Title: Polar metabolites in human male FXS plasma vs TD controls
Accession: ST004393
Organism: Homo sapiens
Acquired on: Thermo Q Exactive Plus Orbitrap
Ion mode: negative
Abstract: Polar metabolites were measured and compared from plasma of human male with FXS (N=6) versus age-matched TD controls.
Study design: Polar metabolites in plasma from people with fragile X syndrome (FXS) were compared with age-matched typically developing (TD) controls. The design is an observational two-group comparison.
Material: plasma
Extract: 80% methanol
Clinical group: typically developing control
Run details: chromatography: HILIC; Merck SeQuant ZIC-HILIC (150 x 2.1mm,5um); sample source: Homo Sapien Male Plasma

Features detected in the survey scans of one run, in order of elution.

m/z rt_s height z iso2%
96.954 654 2.0e5 - -
456.808 654 1.1e5 - -
152.917 654 1.0e5 - -
238.891 654 9.7e4 - -
87.007 655 8.7e5 - -
96.962 655 4.5e5 - -
96.955 655 3.4e5 - -
216.981 655 2.1e5 - -
96.952 655 2.0e5 - -
96.965 655 1.6e5 - -
95.012 655 1.1e5 - -
294.994 657 4.7e5 - -
191.009 657 2.8e5 - -
94.976 657 1.5e5 - -
293.998 657 1.2e5 - -
94.992 658 2.4e5 - -
74.992 658 2.1e5 - -
260.873 658 7.3e4 - -
371.975 658 2.5e5 - -
74.023 659 3.8e5 - -
234.914 659 1.9e5 - -
450.949 659 1.5e5 1 -
199.062 659 1.4e5 - -
211.073 659 1.1e5 - -
189.041 659 8.4e4 - -
130.997 659 7.6e4 - -
342.113 659 7.5e4 1 -
215.056 659 6.9e4 - -
343.995 660 7.3e5 1 -
502.930 660 2.6e5 1 16
315.042 660 1.9e5 1 -
329.031 660 1.8e5 - -
252.924 660 1.5e5 - -
91.029 661 7.4e5 - -
133.051 661 5.8e5 - -
174.946 661 3.2e5 - -
336.899 661 9.0e4 1 -
177.041 661 8.3e4 - -
182.046 662 7.8e4 - -
199.073 664 7.9e4 - -
94.003 665 1.5e5 - -
124.006 665 1.1e5 - -
155.035 665 1.0e5 - -
209.934 665 9.6e4 - -
153.030 665 6.9e4 - -
133.051 667 5.6e5 - -
161.082 667 1.5e5 - -
76.003 667 1.4e5 - -
172.949 667 8.8e4 - -
94.040 667 7.4e4 - -
157.013 667 6.9e4 - -
175.024 668 1.4e5 - -
166.017 668 9.6e4 - -
151.039 668 9.5e4 - -
172.964 668 7.4e4 - -
96.968 670 6.4e5 - -
91.029 672 8.5e5 - -
134.035 672 6.6e5 - -
133.051 672 6.4e5 - -
107.024 672 4.8e5 - -
94.003 672 1.8e5 - -
166.061 672 1.7e5 - -
191.057 672 1.5e5 - -
200.094 672 1.4e5 - -
146.054 672 1.3e5 - -
135.067 672 1.2e5 - -
76.003 672 1.2e5 - -
204.089 672 1.2e5 - -
177.041 672 1.2e5 - -
100.003 672 9.6e4 - -
142.040 672 9.4e4 - -
190.062 672 8.9e4 - -
176.082 672 8.4e4 - -
79.029 672 7.9e4 - -
153.030 672 7.2e4 - -
167.057 672 7.1e4 - -
165.066 672 7.0e4 - -
199.073 674 1.4e5 - -
172.965 674 9.2e4 - -
126.030 674 7.9e4 - -
134.960 674 7.5e4 - -
155.045 674 7.0e4 - -
220.083 674 6.9e4 - -
172.969 675 1.1e5 - -
78.958 677 4.5e5 - -
203.057 677 1.2e5 - -
185.111 677 9.2e4 - -
178.072 677 7.5e4 - -
172.949 678 1.3e5 - -
172.964 678 1.0e5 - -
135.011 680 9.5e4 - -
133.051 683 6.0e5 - -
136.051 683 5.3e5 - -
228.089 683 2.1e5 - -
178.061 683 1.4e5 - -
230.105 683 1.1e5 - -
149.035 683 9.7e4 - -
223.073 683 8.9e4 - -
151.061 683 8.0e4 - -
246.100 683 7.6e4 - -
